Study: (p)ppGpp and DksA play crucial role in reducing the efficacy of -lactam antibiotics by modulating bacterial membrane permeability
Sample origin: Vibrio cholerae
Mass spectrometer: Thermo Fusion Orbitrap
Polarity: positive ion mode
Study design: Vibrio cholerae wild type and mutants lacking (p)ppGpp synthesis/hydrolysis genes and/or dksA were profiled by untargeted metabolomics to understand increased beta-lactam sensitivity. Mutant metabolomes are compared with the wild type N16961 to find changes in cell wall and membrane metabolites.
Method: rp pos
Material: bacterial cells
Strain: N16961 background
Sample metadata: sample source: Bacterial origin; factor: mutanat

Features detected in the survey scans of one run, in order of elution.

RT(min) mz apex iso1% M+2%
13.17 194.1621 3.2e3 - -
13.20 129.0545 5.2e3 - -
13.20 95.0605 3.8e3 - -
13.20 293.2881 3.7e3 - -
13.20 191.1279 3.6e3 - -
13.23 207.2108 4.5e3 - -
13.23 173.0799 4.2e3 - -
13.23 203.0591 3.1e3 - -
13.23 104.0707 2.8e3 - -
13.26 118.0945 4.0e3 - -
13.26 352.9161 3.6e3 - -
13.26 151.0068 3.2e3 - -
13.26 300.9385 3.1e3 - -
13.29 597.6783 5.3e3 - -
13.29 214.1883 3.0e3 - -
13.32 270.2510 4.0e3 - -
13.32 100.0394 3.8e3 - -
13.32 177.0070 3.8e3 - -
13.32 201.1849 3.4e3 - -
13.35 165.0910 2.2e4 12 -
13.35 185.0809 4.6e3 - -
13.35 373.0807 3.6e3 - -
13.35 139.0503 3.3e3 - -
13.35 617.1964 3.2e3 - -
13.38 171.1015 5.2e3 - -
13.38 203.1067 3.1e3 - -
13.38 104.0343 3.1e3 - -
13.41 236.2090 3.1e3 - -
13.44 277.2648 6.9e3 - -
13.44 374.1028 6.0e3 - -
13.44 213.2213 4.4e3 - -
13.44 243.1956 4.1e3 - -
13.47 115.0390 5.2e3 - -
13.47 306.2428 3.8e3 - -
13.47 263.2493 3.3e3 - -
13.47 431.0680 3.2e3 - -
13.47 96.0890 3.2e3 - -
13.47 220.1778 2.7e3 - -
13.50 141.0911 1.2e4 - -
13.50 159.0652 5.0e3 - -
